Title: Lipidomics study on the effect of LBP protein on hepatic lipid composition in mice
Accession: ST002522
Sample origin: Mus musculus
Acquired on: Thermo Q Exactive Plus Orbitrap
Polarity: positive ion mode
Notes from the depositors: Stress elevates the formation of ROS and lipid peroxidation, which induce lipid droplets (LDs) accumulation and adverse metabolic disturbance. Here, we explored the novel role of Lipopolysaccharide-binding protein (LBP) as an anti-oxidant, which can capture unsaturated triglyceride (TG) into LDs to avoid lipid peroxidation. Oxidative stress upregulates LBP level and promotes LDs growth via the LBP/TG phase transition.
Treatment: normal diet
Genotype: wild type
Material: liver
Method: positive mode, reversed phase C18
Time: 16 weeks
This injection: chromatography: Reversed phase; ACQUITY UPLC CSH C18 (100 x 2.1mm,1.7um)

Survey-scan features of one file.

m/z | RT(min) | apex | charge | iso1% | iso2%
992.562 | 9.88 | 3.0e5 | 1 | 60 | -
918.557 | 9.88 | 2.8e5 | 1 | 49 | -
436.779 | 9.88 | 2.5e5 | - | - | -
941.563 | 9.88 | 2.2e5 | 1 | 46 | -
208.905 | 9.88 | 2.1e5 | - | - | -
934.637 | 9.88 | 1.8e5 | 1 | 38 | -
954.554 | 9.88 | 1.5e5 | - | - | -
214.143 | 9.88 | 1.1e5 | - | - | -
820.587 | 9.88 | 1.0e5 | - | - | -
304.249 | 9.88 | 8.7e4 | - | - | -
209.082 | 9.88 | 8.3e4 | - | - | -
324.218 | 9.88 | 7.9e4 | - | - | -
502.376 | 9.88 | 7.5e4 | - | - | -
516.428 | 9.88 | 7.3e4 | - | - | -
344.281 | 9.88 | 6.3e4 | - | - | -
339.254 | 9.88 | 6.1e4 | - | - | -
446.350 | 9.88 | 5.5e4 | - | - | -
268.200 | 9.88 | 5.5e4 | - | - | -
371.281 | 9.88 | 5.4e4 | - | - | -
283.176 | 9.88 | 5.3e4 | - | - | -
914.544 | 9.90 | 3.4e5 | - | - | -
893.653 | 9.90 | 2.9e5 | 1 | 45 | -
882.602 | 9.90 | 2.8e5 | 1 | 43 | -
976.539 | 9.90 | 2.1e5 | - | - | -
986.545 | 9.90 | 1.9e5 | 1 | 52 | -
892.658 | 9.90 | 1.6e5 | - | - | -
754.622 | 9.90 | 7.1e4 | - | - | -
242.122 | 9.90 | 6.3e4 | - | - | -
895.717 | 9.90 | 6.1e4 | - | - | -
351.255 | 9.90 | 5.0e4 | - | - | -
746.513 | 9.92 | 7.5e5 | 1 | 43 | -
792.557 | 9.92 | 4.6e5 | - | - | -
1054.533 | 9.92 | 8.8e4 | - | - | -
452.397 | 9.92 | 8.7e4 | - | - | -
213.149 | 9.92 | 7.4e4 | - | - | -
279.197 | 9.92 | 6.2e4 | - | - | -
476.309 | 9.92 | 6.0e4 | - | - | -
267.963 | 9.92 | 5.4e4 | - | - | -
614.413 | 9.92 | 5.2e4 | - | - | -
227.165 | 9.92 | 5.1e4 | - | - | -
768.497 | 9.95 | 3.5e5 | 1 | 44 | -
766.580 | 9.95 | 9.1e4 | - | - | -
239.165 | 9.95 | 6.8e4 | - | - | -
782.646 | 9.95 | 5.2e4 | - | - | -
744.594 | 9.97 | 6.3e5 | 1 | 54 | -
776.524 | 9.97 | 4.1e5 | 1 | 46 | -
790.539 | 9.97 | 3.8e5 | 1 | 54 | -
798.506 | 9.97 | 1.5e5 | - | - | -
337.275 | 9.97 | 1.1e5 | - | - | -
522.600 | 9.97 | 1.1e5 | - | - | -
858.765 | 9.97 | 8.5e4 | - | - | -
372.884 | 9.97 | 7.2e4 | - | - | -
216.924 | 9.97 | 6.5e4 | - | - | -
274.166 | 9.97 | 5.3e4 | - | - | -
750.546 | 9.99 | 8.3e5 | 1 | 49 | 13
710.578 | 9.99 | 5.1e5 | 1 | 55 | 20
724.567 | 9.99 | 1.4e5 | - | - | -
794.511 | 9.99 | 1.3e5 | - | - | -
440.871 | 9.99 | 6.1e4 | - | - | -
280.098 | 9.99 | 5.7e4 | - | - | -
497.458 | 9.99 | 5.6e4 | - | - | -
862.560 | 10.01 | 1.7e5 | - | - | -
424.898 | 10.01 | 8.9e4 | - | - | -
792.593 | 10.01 | 8.7e4 | - | - | -
380.215 | 10.01 | 8.7e4 | - | - | -
551.506 | 10.01 | 7.3e4 | - | - | -
350.894 | 10.01 | 7.2e4 | - | - | -
519.441 | 10.01 | 6.1e4 | - | - | -
362.928 | 10.01 | 6.0e4 | - | - | -
430.916 | 10.01 | 5.1e4 | - | - | -
998.294 | 10.04 | 8.4e5 | 1 | 83 | 82
840.578 | 10.04 | 4.6e5 | - | - | -
770.610 | 10.04 | 3.7e5 | 1 | 58 | -
764.575 | 10.04 | 2.6e5 | - | - | -
886.514 | 10.04 | 1.8e5 | - | - | -
776.563 | 10.04 | 1.1e5 | - | - | -
864.577 | 10.04 | 9.0e4 | - | - | -
253.254 | 10.04 | 8.4e4 | - | - | -
611.469 | 10.04 | 8.0e4 | - | - | -
850.789 | 10.04 | 7.2e4 | - | - | -
490.376 | 10.04 | 7.0e4 | - | - | -
772.528 | 10.06 | 8.3e5 | 1 | 50 | 17
892.529 | 10.06 | 2.6e5 | - | - | -
818.527 | 10.06 | 2.5e5 | - | - | -
814.514 | 10.06 | 2.1e5 | - | - | -
366.866 | 10.06 | 7.4e4 | - | - | -
223.134 | 10.06 | 6.6e4 | - | - | -
373.296 | 10.06 | 6.3e4 | - | - | -
701.415 | 10.06 | 5.7e4 | - | - | -
299.186 | 10.06 | 5.5e4 | - | - | -
882.611 | 10.09 | 2.1e5 | - | - | -
887.565 | 10.09 | 1.7e5 | - | - | -
685.440 | 10.09 | 1.6e5 | - | - | -
865.583 | 10.09 | 1.2e5 | - | - | -
312.255 | 10.09 | 9.9e4 | - | - | -
885.790 | 10.09 | 7.3e4 | - | - | -
257.139 | 10.09 | 6.8e4 | - | - | -
753.592 | 10.11 | 7.3e5 | - | - | -
770.064 | 10.11 | 3.7e5 | 2 | 70 | -
228.106 | 10.11 | 1.8e5 | - | - | -
609.456 | 10.11 | 1.4e5 | - | - | -
309.244 | 10.11 | 8.6e4 | - | - | -
798.604 | 10.13 | 1.0e6 | 1 | 51 | -
819.638 | 10.13 | 6.8e5 | - | - | -
818.642 | 10.13 | 4.9e5 | - | - | -
980.513 | 10.13 | 3.4e5 | - | - | -
311.259 | 10.13 | 2.1e5 | - | - | -
265.181 | 10.13 | 1.2e5 | - | - | -
844.542 | 10.15 | 1.0e6 | 1 | 40 | -
779.560 | 10.15 | 1.0e6 | 2 | 87 | -
918.546 | 10.15 | 8.0e5 | 1 | 61 | -
860.515 | 10.15 | 7.8e5 | - | - | -
840.528 | 10.15 | 7.3e5 | 1 | 79 | 49
867.548 | 10.15 | 6.9e5 | 1 | 58 | -
902.519 | 10.15 | 6.1e5 | 1 | 49 | -
880.539 | 10.15 | 5.9e5 | 1 | 65 | -
912.527 | 10.15 | 5.4e5 | - | - | -
866.534 | 10.15 | 3.7e5 | - | - | -
309.207 | 10.15 | 2.7e5 | - | - | -
804.626 | 10.17 | 1.1e6 | 1 | 51 | -
928.503 | 10.17 | 5.9e5 | - | - | -
730.542 | 10.17 | 5.8e5 | - | - | -
399.771 | 10.17 | 5.7e5 | 2 | 42 | -
847.550 | 10.17 | 5.6e5 | - | - | -
822.543 | 10.17 | 4.8e5 | - | - | -
780.638 | 10.17 | 4.2e5 | - | - | -
761.215 | 10.17 | 3.8e5 | - | - | -
969.505 | 10.17 | 3.4e5 | - | - | -
314.270 | 10.17 | 2.6e5 | - | - | -
1552.136 | 10.19 | 9.7e5 | 1 | 117 | -
1187.368 | 10.19 | 8.0e5 | 1 | 106 | -
841.575 | 10.19 | 4.2e5 | - | - | -
502.412 | 10.19 | 3.0e5 | - | - | -
330.301 | 10.19 | 2.9e5 | - | - | -
796.079 | 10.19 | 2.7e5 | - | - | -
1620.197 | 10.22 | 9.9e5 | - | - | -
202.904 | 10.22 | 7.1e5 | - | - | -
818.572 | 10.22 | 6.9e5 | - | - | -
208.143 | 10.22 | 3.8e5 | - | - | -
628.554 | 10.22 | 2.4e5 | - | - | -
298.247 | 10.22 | 1.8e5 | - | - | -
858.601 | 10.24 | 1.0e6 | - | - | -
869.653 | 10.24 | 5.6e5 | - | - | -
890.543 | 10.24 | 4.7e5 | - | - | -
277.217 | 10.24 | 4.6e5 | - | - | -
424.779 | 10.24 | 3.6e5 | - | - | -
910.529 | 10.24 | 3.0e5 | - | - | -
327.009 | 10.24 | 2.9e5 | - | - | -
820.586 | 10.26 | 8.7e5 | 2 | 86 | -
792.629 | 10.26 | 7.2e5 | - | - | -
824.560 | 10.26 | 6.7e5 | - | - | -
930.553 | 10.26 | 3.0e5 | - | - | -
330.265 | 10.26 | 1.9e5 | - | - | -
790.563 | 10.28 | 9.5e5 | 1 | 55 | -
812.548 | 10.31 | 3.7e5 | - | - | -
413.267 | 10.31 | 1.7e5 | - | - | -
687.205 | 10.31 | 1.2e5 | - | - | -
270.215 | 10.31 | 8.4e4 | - | - | -
225.149 | 10.31 | 7.7e4 | - | - | -
264.241 | 10.31 | 6.7e4 | - | - | -
587.470 | 10.33 | 7.8e5 | 1 | 37 | -
288.923 | 10.33 | 5.0e5 | - | - | -
876.804 | 10.33 | 4.0e5 | - | - | -
874.788 | 10.33 | 3.8e5 | - | - | -
582.511 | 10.33 | 3.5e5 | 1 | 55 | -
226.952 | 10.33 | 3.5e5 | - | - | -
603.441 | 10.33 | 2.1e5 | - | - | -
223.134 | 10.33 | 6.8e4 | - | - | -
679.473 | 10.35 | 7.8e5 | - | - | -
538.522 | 10.35 | 7.7e5 | 1 | 41 | -
304.895 | 10.35 | 1.9e5 | - | - | -
881.759 | 10.35 | 1.7e5 | - | - | -
610.459 | 10.35 | 1.1e5 | - | - | -
259.155 | 10.35 | 7.9e4 | - | - | -
520.511 | 10.37 | 4.9e5 | - | - | -
686.576 | 10.37 | 3.0e5 | - | - | -
772.527 | 10.40 | 1.2e5 | - | - | -
866.543 | 10.42 | 8.5e5 | 1 | 51 | 63
412.779 | 10.42 | 7.7e5 | 2 | 27 | -
845.654 | 10.42 | 7.0e5 | 1 | 51 | -
805.578 | 10.42 | 6.3e5 | 2 | 127 | -
928.537 | 10.42 | 5.8e5 | 1 | 57 | -
938.545 | 10.42 | 5.5e5 | 1 | 49 | -
844.657 | 10.42 | 4.5e5 | - | - | -
848.560 | 10.42 | 4.3e5 | - | - | -
684.558 | 10.42 | 4.1e5 | - | - | -
327.079 | 10.42 | 4.0e5 | - | - | -
892.547 | 10.42 | 3.9e5 | - | - | -
689.516 | 10.42 | 2.4e5 | - | - | -
1012.547 | 10.42 | 2.1e5 | - | - | -
830.642 | 10.44 | 1.0e6 | 1 | 39 | -
870.557 | 10.44 | 9.8e5 | 1 | 53 | 23
1471.035 | 10.44 | 7.2e5 | 1 | 77 | -
893.564 | 10.44 | 6.9e5 | 1 | 44 | -
723.513 | 10.44 | 6.6e5 | - | - | -
906.555 | 10.44 | 5.6e5 | 1 | 84 | -
886.530 | 10.44 | 5.6e5 | 1 | 64 | -
954.517 | 10.44 | 5.5e5 | - | - | -
301.541 | 10.44 | 5.5e5 | - | - | -
202.143 | 10.44 | 5.2e5 | - | - | -
786.196 | 10.44 | 4.7e5 | - | - | -
748.588 | 10.44 | 4.3e5 | 1 | 37 | -
1006.534 | 10.44 | 4.2e5 | - | - | -
882.052 | 10.44 | 3.9e5 | - | - | -
840.073 | 10.44 | 3.8e5 | 2 | 106 | -
995.522 | 10.44 | 3.4e5 | - | - | -
854.579 | 10.44 | 3.2e5 | - | - | -
842.580 | 10.44 | 3.2e5 | 2 | 101 | -
202.149 | 10.44 | 3.0e5 | - | - | -
1022.506 | 10.44 | 2.8e5 | - | - | -
852.805 | 10.44 | 2.8e5 | - | - | -
838.564 | 10.44 | 2.6e5 | - | - | -
821.593 | 10.44 | 2.6e5 | - | - | -
778.593 | 10.44 | 2.6e5 | - | - | -
848.059 | 10.44 | 2.5e5 | - | - | -
1013.560 | 10.44 | 2.3e5 | - | - | -
202.394 | 10.44 | 2.3e5 | - | - | -
267.233 | 10.44 | 1.9e5 | - | - | -
202.400 | 10.44 | 1.9e5 | - | - | -
251.048 | 10.44 | 1.6e5 | - | - | -
213.113 | 10.44 | 1.4e5 | - | - | -
390.323 | 10.44 | 1.3e5 | - | - | -
219.139 | 10.44 | 1.2e5 | - | - | -
944.562 | 10.46 | 8.1e5 | 1 | 66 | -
301.549 | 10.46 | 6.7e5 | - | - | -
848.619 | 10.46 | 6.5e5 | 1 | 58 | -
721.511 | 10.46 | 5.7e5 | - | - | -
722.506 | 10.46 | 5.2e5 | - | - | -
958.480 | 10.46 | 3.1e5 | - | - | -
726.466 | 10.46 | 2.5e5 | - | - | -
468.392 | 10.46 | 2.0e5 | - | - | -
278.221 | 10.46 | 1.8e5 | - | - | -
285.207 | 10.46 | 1.8e5 | - | - | -
265.181 | 10.46 | 1.8e5 | - | - | -
281.175 | 10.46 | 1.2e5 | - | - | -
328.258 | 10.48 | 1.5e5 | - | - | -
241.144 | 10.48 | 1.5e5 | - | - | -
295.264 | 10.48 | 1.0e5 | - | - | -
373.296 | 10.48 | 9.5e4 | - | - | -
445.122 | 10.48 | 8.9e4 | - | - | -
762.506 | 10.50 | 4.6e5 | - | - | -
629.457 | 10.53 | 4.6e5 | 1 | 51 | -
309.207 | 10.53 | 2.4e5 | - | - | -
1554.152 | 10.53 | 2.2e5 | - | - | -
809.657 | 10.53 | 1.2e5 | - | - | -
259.155 | 10.53 | 8.1e4 | - | - | -
267.160 | 10.53 | 8.0e4 | - | - | -
1580.069 | 10.55 | 1.0e6 | 1 | 88 | 47
1602.049 | 10.55 | 5.0e5 | 1 | 105 | -
788.034 | 10.55 | 4.0e5 | - | - | -
868.482 | 10.55 | 3.5e5 | 1 | 38 | 45
942.478 | 10.55 | 2.4e5 | 1 | 42 | -
910.487 | 10.55 | 2.3e5 | 1 | 64 | -
632.531 | 10.55 | 2.3e5 | - | - | -
932.470 | 10.55 | 1.7e5 | - | - | -
1207.789 | 10.55 | 1.6e5 | - | - | -
577.522 | 10.55 | 1.6e5 | - | - | -
902.820 | 10.55 | 1.5e5 | - | - | -
867.477 | 10.55 | 1.5e5 | - | - | -
836.535 | 10.55 | 1.5e5 | 1 | 82 | 108
859.519 | 10.55 | 1.4e5 | - | - | -
858.516 | 10.55 | 1.4e5 | - | - | -
281.212 | 10.55 | 1.3e5 | - | - | -
309.244 | 10.55 | 9.7e4 | - | - | -
513.845 | 10.55 | 9.5e4 | - | - | -
502.377 | 10.55 | 9.4e4 | - | - | -
897.498 | 10.55 | 9.3e4 | - | - | -
490.376 | 10.55 | 8.2e4 | - | - | -
546.403 | 10.55 | 8.1e4 | - | - | -
239.129 | 10.55 | 7.9e4 | - | - | -
600.523 | 10.55 | 7.8e4 | - | - | -
511.474 | 10.55 | 7.7e4 | - | - | -
227.165 | 10.55 | 7.6e4 | - | - | -
500.397 | 10.55 | 7.0e4 | - | - | -
213.150 | 10.55 | 6.4e4 | - | - | -
627.538 | 10.57 | 8.2e5 | - | - | -
869.677 | 10.57 | 8.2e5 | 1 | 56 | -
880.509 | 10.57 | 7.4e5 | 1 | 58 | 20
855.663 | 10.57 | 5.9e5 | 1 | 56 | -
820.625 | 10.57 | 5.2e5 | 1 | 73 | -
874.491 | 10.57 | 5.1e5 | 1 | 52 | -
852.509 | 10.57 | 5.0e5 | 1 | 41 | 15
816.553 | 10.57 | 4.8e5 | - | - | -
365.107 | 10.57 | 4.1e5 | - | - | -
890.465 | 10.57 | 3.7e5 | 1 | 52 | 38
828.496 | 10.57 | 3.1e5 | 1 | 41 | -
822.475 | 10.57 | 3.0e5 | 1 | 56 | 49
568.569 | 10.57 | 2.4e5 | - | - | -
733.626 | 10.57 | 2.1e5 | - | - | -
1574.046 | 10.57 | 2.0e5 | - | - | -
436.344 | 10.57 | 1.9e5 | - | - | -
958.451 | 10.57 | 1.8e5 | - | - | -
780.637 | 10.57 | 1.5e5 | - | - | -
931.469 | 10.57 | 8.9e4 | - | - | -
324.218 | 10.57 | 7.8e4 | - | - | -
329.270 | 10.57 | 7.8e4 | - | - | -
225.113 | 10.57 | 7.6e4 | - | - | -
530.408 | 10.57 | 7.6e4 | - | - | -
209.082 | 10.57 | 6.3e4 | - | - | -
796.625 | 10.60 | 5.7e5 | 1 | 47 | -
824.620 | 10.60 | 5.5e5 | 1 | 67 | -
948.496 | 10.60 | 2.3e5 | 1 | 84 | -
862.636 | 10.60 | 1.6e5 | - | - | -
464.375 | 10.60 | 1.3e5 | - | - | -
255.160 | 10.60 | 1.0e5 | - | - | -
1010.468 | 10.60 | 9.7e4 | - | - | -
271.192 | 10.60 | 9.2e4 | - | - | -
297.207 | 10.60 | 7.3e4 | - | - | -
881.760 | 10.62 | 2.6e5 | 1 | 60 | -
877.807 | 10.62 | 1.8e5 | - | - | -
879.746 | 10.62 | 1.7e5 | - | - | -
875.792 | 10.62 | 1.4e5 | - | - | -
905.839 | 10.62 | 1.2e5 | - | - | -
903.822 | 10.62 | 1.0e5 | - | - | -
503.415 | 10.62 | 7.7e4 | - | - | -
908.866 | 10.62 | 7.2e4 | - | - | -
718.578 | 10.65 | 3.6e5 | 1 | 36 | -
791.615 | 10.65 | 1.1e5 | - | - | -
424.899 | 10.65 | 7.5e4 | - | - | -
748.589 | 10.67 | 5.6e5 | 1 | 49 | -
609.455 | 10.67 | 3.6e5 | 1 | 41 | -
617.518 | 10.67 | 3.5e5 | - | - | -
337.275 | 10.67 | 2.3e5 | - | - | -
232.117 | 10.67 | 1.2e5 | - | - | -
1159.207 | 10.67 | 1.0e5 | - | - | -
858.602 | 10.69 | 7.4e5 | 1 | 52 | 21
1499.939 | 10.69 | 6.1e5 | 1 | 73 | 34
661.556 | 10.69 | 3.0e5 | - | - | -
760.934 | 10.69 | 3.0e5 | - | - | -
768.919 | 10.69 | 1.9e5 | - | - | -
779.909 | 10.69 | 1.8e5 | 2 | 73 | -
902.589 | 10.71 | 4.9e5 | 1 | 50 | -
771.642 | 10.71 | 1.1e5 | - | - | -
509.587 | 10.71 | 1.0e5 | - | - | -
721.511 | 10.71 | 9.7e4 | 1 | 73 | -
533.457 | 10.71 | 8.7e4 | - | - | -
1520.864 | 10.71 | 8.1e4 | - | - | -
356.290 | 10.71 | 5.9e4 | - | - | -
312.227 | 10.71 | 5.4e4 | - | - | -
850.576 | 10.74 | 6.9e5 | 1 | 46 | -
203.152 | 10.74 | 2.9e5 | - | - | -
745.625 | 10.74 | 2.5e5 | - | - | -
203.158 | 10.74 | 1.6e5 | - | - | -
871.671 | 10.74 | 1.4e5 | - | - | -
796.586 | 10.76 | 6.7e5 | 1 | 51 | -
747.925 | 10.76 | 4.6e5 | 2 | 58 | -
835.286 | 10.76 | 3.3e5 | 1 | 26 | -
755.911 | 10.76 | 2.7e5 | 2 | 68 | -
1133.698 | 10.76 | 2.6e5 | 2 | 134 | -
794.610 | 10.76 | 2.5e5 | - | - | -
1500.853 | 10.76 | 2.0e5 | - | - | -
1494.846 | 10.76 | 2.0e5 | - | - | -
603.538 | 10.76 | 1.9e5 | - | - | -
715.531 | 10.76 | 1.8e5 | - | - | -
758.916 | 10.76 | 1.5e5 | 2 | 87 | -
1123.208 | 10.76 | 1.5e5 | - | - | -
769.914 | 10.76 | 1.5e5 | 2 | 94 | -
766.901 | 10.76 | 1.4e5 | 2 | 106 | -
829.912 | 10.76 | 9.9e4 | 2 | 103 | -
236.168 | 10.76 | 8.7e4 | - | - | -
918.479 | 10.76 | 8.1e4 | - | - | -
1501.357 | 10.76 | 7.0e4 | - | - | -
886.489 | 10.76 | 7.0e4 | - | - | -
1146.702 | 10.76 | 6.3e4 | - | - | -
275.279 | 10.76 | 5.5e4 | - | - | -
788.521 | 10.78 | 9.6e5 | 1 | 52 | -
752.563 | 10.78 | 7.9e5 | 1 | 38 | -
728.951 | 10.78 | 3.2e5 | 2 | 84 | -
856.509 | 10.78 | 2.8e5 | 1 | 43 | -
798.544 | 10.78 | 2.8e5 | 1 | 47 | -
880.835 | 10.78 | 2.6e5 | 1 | 61 | -
1145.191 | 10.78 | 2.2e5 | 2 | 79 | -
782.511 | 10.78 | 1.9e5 | 1 | 40 | -
845.677 | 10.78 | 1.7e5 | - | - | -
879.822 | 10.78 | 1.4e5 | - | - | -
850.493 | 10.78 | 1.3e5 | - | - | -
828.510 | 10.78 | 1.3e5 | - | - | -
520.584 | 10.78 | 1.2e5 | - | - | -
772.584 | 10.78 | 1.2e5 | - | - | -
866.465 | 10.78 | 1.2e5 | - | - | -
631.512 | 10.78 | 9.5e4 | - | - | -
537.538 | 10.78 | 9.0e4 | - | - | -
924.496 | 10.78 | 8.3e4 | - | - | -
573.903 | 10.78 | 8.1e4 | - | - | -
246.244 | 10.78 | 7.2e4 | - | - | -
268.200 | 10.78 | 5.6e4 | - | - | -
452.484 | 10.81 | 8.6e5 | 1 | 32 | -
742.576 | 10.81 | 3.7e5 | - | - | -
806.572 | 10.81 | 3.1e5 | - | - | -
846.602 | 10.81 | 3.0e5 | - | - | -
540.537 | 10.81 | 1.9e5 | - | - | -
822.602 | 10.81 | 1.9e5 | 1 | 54 | -
774.546 | 10.81 | 1.6e5 | - | - | -
1279.831 | 10.81 | 8.3e4 | - | - | -
658.515 | 10.81 | 6.1e4 | - | - | -
1263.836 | 10.83 | 1.6e5 | 1 | 58 | -
343.155 | 10.83 | 5.5e4 | - | - | -
768.592 | 10.85 | 2.7e5 | 1 | 48 | -
1253.816 | 10.88 | 1.0e5 | - | - | -
350.894 | 10.88 | 6.8e4 | - | - | -
